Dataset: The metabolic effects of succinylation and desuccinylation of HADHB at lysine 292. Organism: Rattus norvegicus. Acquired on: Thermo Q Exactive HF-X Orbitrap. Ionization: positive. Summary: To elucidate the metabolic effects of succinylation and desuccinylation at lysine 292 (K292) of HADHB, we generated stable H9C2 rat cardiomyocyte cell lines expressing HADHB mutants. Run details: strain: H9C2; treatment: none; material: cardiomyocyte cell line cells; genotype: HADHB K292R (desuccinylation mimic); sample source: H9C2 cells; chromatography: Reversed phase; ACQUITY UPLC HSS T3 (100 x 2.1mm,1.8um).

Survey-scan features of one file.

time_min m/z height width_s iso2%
0.66 728.003 1.0e7 2 -
0.66 884.522 1.0e7 2 -
0.67 186.996 9.1e8 4 1
0.67 284.971 7.5e7 4 9
0.67 366.976 3.8e7 4 -
0.67 448.979 3.7e7 4 -
0.67 202.970 3.3e7 4 -
0.67 301.142 3.0e7 22 -
0.67 120.966 1.1e7 5 -
0.68 492.939 7.1e7 2 -
0.68 146.166 4.3e7 7 -
0.68 96.042 1.5e7 14 -
0.69 164.930 3.7e8 4 -
0.69 142.948 3.2e8 3 -
0.69 246.933 1.3e8 2 -
0.69 262.906 6.2e7 2 -
0.69 408.958 1.5e7 3 -
0.69 183.975 1.2e7 3 -
0.69 490.962 1.0e7 4 -
0.71 244.954 1.2e8 3 31
0.71 222.889 6.5e7 13 -
0.71 302.912 3.0e7 4 -
0.71 180.904 2.1e7 15 -
0.71 302.829 2.0e7 2 -
0.71 224.885 2.0e7 12 -
0.71 304.910 1.9e7 4 -
0.71 320.865 1.7e7 2 -
0.71 282.909 1.7e7 2 -
0.71 326.957 1.7e7 4 -
0.71 244.871 1.6e7 2 -
0.71 400.807 1.5e7 2 -
0.71 384.917 1.2e7 2 -
0.71 362.849 1.0e7 2 -
0.71 402.805 1.0e7 2 -
0.71 304.827 9.6e6 3 -
0.71 422.786 9.2e6 4 -
0.71 442.875 8.9e6 3 -
0.72 220.909 9.4e7 4 -
0.72 222.907 6.4e7 4 -
0.72 162.951 5.7e7 4 -
0.72 280.847 5.3e7 13 -
0.72 282.845 3.3e7 12 -
0.72 420.831 1.4e7 3 -
0.72 400.758 1.0e7 13 -
0.73 80.949 3.9e8 13 -
0.73 82.945 1.5e8 13 -
0.73 138.907 9.6e7 7 -
0.73 196.866 8.5e7 6 -
0.73 278.869 5.8e7 4 -
0.73 280.865 5.3e7 4 -
0.73 338.825 3.5e7 4 -
0.73 200.859 3.1e7 7 -
0.73 336.826 3.0e7 5 -
0.73 396.786 2.7e7 4 -
0.73 394.786 2.1e7 5 -
0.73 514.680 1.8e7 7 -
0.73 282.863 1.7e7 5 -
0.73 572.641 1.7e7 7 -
0.73 340.822 1.5e7 5 -
0.73 398.782 1.5e7 4 -
0.73 516.676 1.5e7 13 -
0.73 452.742 1.4e7 5 -
0.73 318.775 1.3e7 5 -
0.73 236.884 1.3e7 5 -
0.73 632.595 1.2e7 6 -
0.73 570.653 1.1e7 4 -
0.73 688.562 1.1e7 4 -
0.73 690.555 1.0e7 6 -
0.73 354.800 9.2e6 5 -
0.73 224.903 9.1e6 5 -
0.74 256.820 1.1e8 6 -
0.74 254.823 9.0e7 6 -
0.74 198.863 8.5e7 7 -
0.74 140.904 6.8e7 7 -
0.74 96.922 6.6e7 13 -
0.74 314.780 6.4e7 6 -
0.74 258.818 5.6e7 6 -
0.74 372.737 4.5e7 6 -
0.74 316.777 3.9e7 6 -
0.74 98.919 2.5e7 8 -
0.74 272.796 2.3e7 6 -
0.74 370.740 2.3e7 5 -
0.74 488.656 2.0e7 5 -
0.74 454.740 1.9e7 5 -
0.74 270.797 1.9e7 5 -
0.74 330.754 1.8e7 4 -
0.74 492.647 1.5e7 5 -
0.74 214.836 1.5e7 5 -
0.74 212.840 1.5e7 6 -
0.74 388.711 1.3e7 4 -
0.74 274.792 1.3e7 5 -
0.74 142.901 1.2e7 6 -
0.74 260.816 1.2e7 6 -
0.74 574.635 1.2e7 13 -
0.74 446.672 1.1e7 4 -
0.74 448.669 1.1e7 4 -
0.74 238.881 1.0e7 5 -
0.74 296.839 9.3e6 5 -
0.74 504.629 9.1e6 4 -
0.74 328.757 8.8e6 4 -
0.74 112.896 8.5e6 4 -
0.74 506.625 8.3e6 5 -
0.74 294.842 8.2e6 5 -
0.76 261.087 1.4e8 4 3
0.76 312.781 3.8e7 6 -
0.76 283.070 3.3e7 5 -
0.76 164.029 1.5e7 7 -
0.76 428.698 1.5e7 5 -
0.76 390.709 1.1e7 5 -
0.76 332.751 9.8e6 5 -
0.77 104.107 1.1e8 3 -
0.77 137.071 5.5e7 4 -
0.77 374.734 3.8e7 6 -
0.77 258.865 3.6e7 14 -
0.77 430.696 3.6e7 6 -
0.77 432.694 3.1e7 6 -
0.77 203.052 2.5e7 5 -
0.77 490.652 2.3e7 5 -
0.77 147.077 2.0e7 2 -
0.77 456.716 2.0e7 14 -
0.77 318.821 1.8e7 7 -
0.77 548.613 1.7e7 5 -
0.77 434.691 1.7e7 5 -
0.77 376.732 1.7e7 5 -
0.77 316.822 1.6e7 7 -
0.77 376.779 1.5e7 7 -
0.77 458.715 1.4e7 13 -
0.77 546.612 1.3e7 5 -
0.77 606.571 1.3e7 5 -
0.77 550.610 1.2e7 5 -
0.77 434.740 1.2e7 7 -
0.77 454.723 1.1e7 7 -
0.77 604.570 1.1e7 4 -
0.77 608.564 1.0e7 5 -
0.77 271.966 9.2e6 7 -
0.77 374.780 9.2e6 13 -
0.77 664.528 9.1e6 4 -
0.77 432.743 8.6e6 7 -
0.77 486.656 8.2e6 5 -
0.78 132.077 9.0e8 3 1
0.78 116.071 3.4e8 3 -
0.78 118.087 9.8e7 3 -
0.78 148.061 6.5e7 3 -
0.78 308.090 4.7e7 3 -
0.78 120.066 4.6e7 3 -
0.78 90.055 4.0e7 3 -
0.78 182.081 3.8e7 3 -
0.78 260.863 2.3e7 14 -
0.78 406.132 2.1e7 3 -
0.78 219.042 1.9e7 3 -
0.78 114.066 1.7e7 3 -
0.78 136.049 1.5e7 5 -
0.78 200.907 1.4e7 15 -
0.78 192.024 1.3e7 10 -
0.78 396.763 1.1e7 13 -
0.78 138.052 1.1e7 4 -
0.78 158.922 9.2e6 23 -
0.78 320.865 8.9e6 19 -
0.79 153.077 8.8e7 3 -
0.79 154.059 3.6e7 5 -
0.79 330.074 3.0e7 4 -
0.79 218.138 2.2e7 3 -
0.79 163.123 1.8e7 2 -
0.79 352.055 1.5e7 4 -
0.79 374.038 1.4e7 4 -
0.79 86.097 1.3e7 4 -
0.79 171.150 1.3e7 2 -
0.79 241.024 1.1e7 4 -
0.81 139.146 4.0e7 5 -
0.81 174.014 1.1e7 4 -
0.81 93.141 1.0e7 4 -
0.81 162.050 1.0e7 4 -
0.81 197.041 9.9e6 4 -
0.82 162.951 4.7e7 6 -
0.82 280.864 2.3e7 7 -
0.82 121.974 2.1e7 13 -
0.83 104.993 3.3e8 6 -
0.83 186.996 6.6e7 5 -
0.83 220.909 5.8e7 7 70
0.83 268.998 1.8e7 4 -
0.83 146.019 1.7e7 6 -
0.83 164.947 1.6e7 6 -
0.83 338.825 1.2e7 7 -
0.84 135.003 4.7e7 6 -
0.87 105.043 4.7e7 10 -
0.87 183.975 1.1e7 10 -
0.90 185.115 8.3e7 13 -
0.90 227.126 1.9e7 11 -
0.93 206.055 3.6e7 15 -
0.94 132.077 4.8e8 5 2
0.94 239.105 1.7e8 3 4
0.94 146.166 1.1e8 5 -
0.94 120.066 8.4e7 4 4
0.94 90.055 5.3e7 4 -
0.94 147.076 3.2e7 4 -
0.94 283.070 3.0e7 5 -
0.94 129.139 3.0e7 4 -
0.94 148.004 3.0e7 5 -
0.94 114.066 2.9e7 4 -
0.94 110.021 2.5e7 4 -
